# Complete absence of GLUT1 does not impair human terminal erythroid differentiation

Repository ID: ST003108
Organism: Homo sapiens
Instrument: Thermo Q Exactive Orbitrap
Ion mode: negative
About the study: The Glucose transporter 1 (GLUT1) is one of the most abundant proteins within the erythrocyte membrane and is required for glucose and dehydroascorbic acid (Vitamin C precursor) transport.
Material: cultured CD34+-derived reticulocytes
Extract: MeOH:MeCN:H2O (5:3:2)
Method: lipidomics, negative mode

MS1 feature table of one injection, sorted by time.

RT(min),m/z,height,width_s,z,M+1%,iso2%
2.65,974.5964,2.0e4,6,-,-,-
2.66,763.4025,2.9e4,2,-,-,-
2.66,225.1491,2.4e4,19,-,-,-
2.66,211.9287,1.4e4,2,-,-,-
2.66,239.0231,1.4e5,2,-,-,-
2.66,506.3249,4.0e4,3,-,-,-
2.66,439.3064,3.6e4,2,-,-,-
2.67,499.3641,9.5e4,4,1,28,-
2.67,463.3062,7.4e4,2,-,-,-
2.67,317.2486,4.1e4,2,-,-,-
2.67,804.5021,3.0e4,8,-,-,-
2.67,667.4215,2.9e4,2,-,-,-
2.67,860.5268,2.9e4,8,-,-,-
2.67,141.0908,2.3e4,22,-,-,-
2.67,482.2544,2.0e4,22,-,-,-
2.68,401.3057,6.4e4,2,-,-,-
2.68,515.3740,5.7e4,4,-,-,-
2.68,353.3062,4.9e4,5,-,-,-
2.68,550.9660,3.9e4,2,-,-,-
2.68,910.5994,3.2e4,16,-,-,-
2.68,241.0561,3.2e4,9,-,-,-
2.68,387.2517,3.1e4,2,-,-,-
2.68,194.9051,3.0e4,7,-,-,-
2.68,246.8952,2.9e4,28,-,-,-
2.68,748.4769,2.7e4,4,-,-,-
2.68,933.5360,2.3e4,10,-,-,-
2.68,271.9403,2.3e4,5,-,-,-
2.68,830.5188,2.3e4,16,-,-,-
2.68,245.9036,1.8e4,7,-,-,-
2.68,256.2220,1.5e5,2,-,-,-
2.68,353.2098,1.4e5,2,-,-,-
2.68,323.2204,1.3e5,3,-,-,-
2.68,419.2393,1.1e5,2,-,-,-
2.68,397.2440,1.0e5,2,-,-,-
2.68,669.4584,1.0e5,2,-,-,-
2.68,722.4616,9.6e4,3,-,-,-
2.68,697.4308,9.4e4,2,-,-,-
2.68,361.2471,8.7e4,2,-,-,-
2.68,606.3780,8.6e4,2,-,-,-
2.68,413.2218,7.1e4,3,-,-,-
2.68,313.1920,6.5e4,2,-,-,-
2.68,426.3592,6.2e4,2,-,-,-
2.68,266.9285,5.9e4,2,-,-,-
2.68,858.5135,5.7e4,8,1,57,-
2.68,407.3277,5.5e4,2,-,-,-
2.68,922.6028,4.6e4,6,-,-,-
2.68,148.0757,3.9e4,126,-,-,-
2.68,197.9058,3.6e4,29,-,-,-
2.68,201.8584,3.2e4,14,-,-,-
2.68,1159.1665,2.8e4,7,-,-,-
2.68,186.1128,2.7e4,15,-,-,-
2.68,876.1471,2.6e4,4,-,-,-
2.68,298.2470,2.5e4,14,-,-,-
2.68,182.0087,1.9e4,12,-,-,-
2.68,471.2622,1.9e4,5,-,-,-
2.70,591.3902,1.4e5,3,1,56,-
2.70,200.8582,9.1e4,19,-,-,-
2.70,775.5609,8.3e4,3,1,64,-
2.70,491.3198,7.3e4,2,-,-,-
2.70,932.5868,6.9e4,14,-,-,-
2.70,494.3599,6.5e4,3,-,-,-
2.70,475.3428,6.0e4,3,-,-,-
2.70,878.5744,3.7e4,16,1,69,-
2.70,172.0970,3.4e4,81,-,-,-
2.70,286.1661,3.1e4,33,-,-,-
2.70,508.3396,3.0e4,4,-,-,-
2.70,179.0817,2.9e4,15,-,-,-
2.70,467.3740,2.9e4,8,-,-,-
2.70,241.1443,2.8e4,23,-,-,-
2.70,367.3217,2.8e4,14,-,-,-
2.70,158.0812,2.6e4,80,-,-,-
2.70,835.5545,2.6e4,10,-,-,-
2.70,131.0701,2.4e4,52,-,-,-
2.70,193.0862,2.3e4,5,-,-,-
2.70,425.1854,2.2e4,7,-,-,-
2.70,306.2004,2.1e4,6,-,-,-
2.70,156.1019,2.0e4,79,-,-,-
2.70,215.1283,1.8e4,6,-,-,-
2.71,562.3513,7.0e4,2,-,-,-
2.71,547.4002,6.7e4,2,-,-,-
2.71,873.5697,6.3e4,8,-,-,-
2.71,258.9004,4.7e4,19,-,-,-
2.71,493.3533,4.4e4,5,-,-,-
2.71,952.6102,4.3e4,4,-,-,-
2.71,958.6028,3.2e4,13,-,-,-
2.72,761.5453,5.6e4,2,-,-,-
2.72,773.5455,5.3e4,3,-,-,-
2.72,804.5390,5.0e4,5,-,-,-
2.72,277.1263,4.6e4,2,-,-,-
2.72,622.4093,4.4e4,4,-,-,-
2.73,750.4930,1.4e5,3,1,41,-
2.73,415.3066,8.2e4,3,-,-,-
2.73,299.0263,7.4e4,5,-,-,-
2.73,709.4319,6.3e4,3,1,48,-
2.73,620.3932,5.5e4,4,-,-,-
2.73,864.5966,2.4e4,2,-,-,-
2.73,909.5901,2.1e4,5,-,-,-
2.73,505.3358,1.4e5,2,1,31,-
2.73,495.3690,1.0e5,3,-,-,-
2.73,546.3177,8.2e4,2,-,-,-
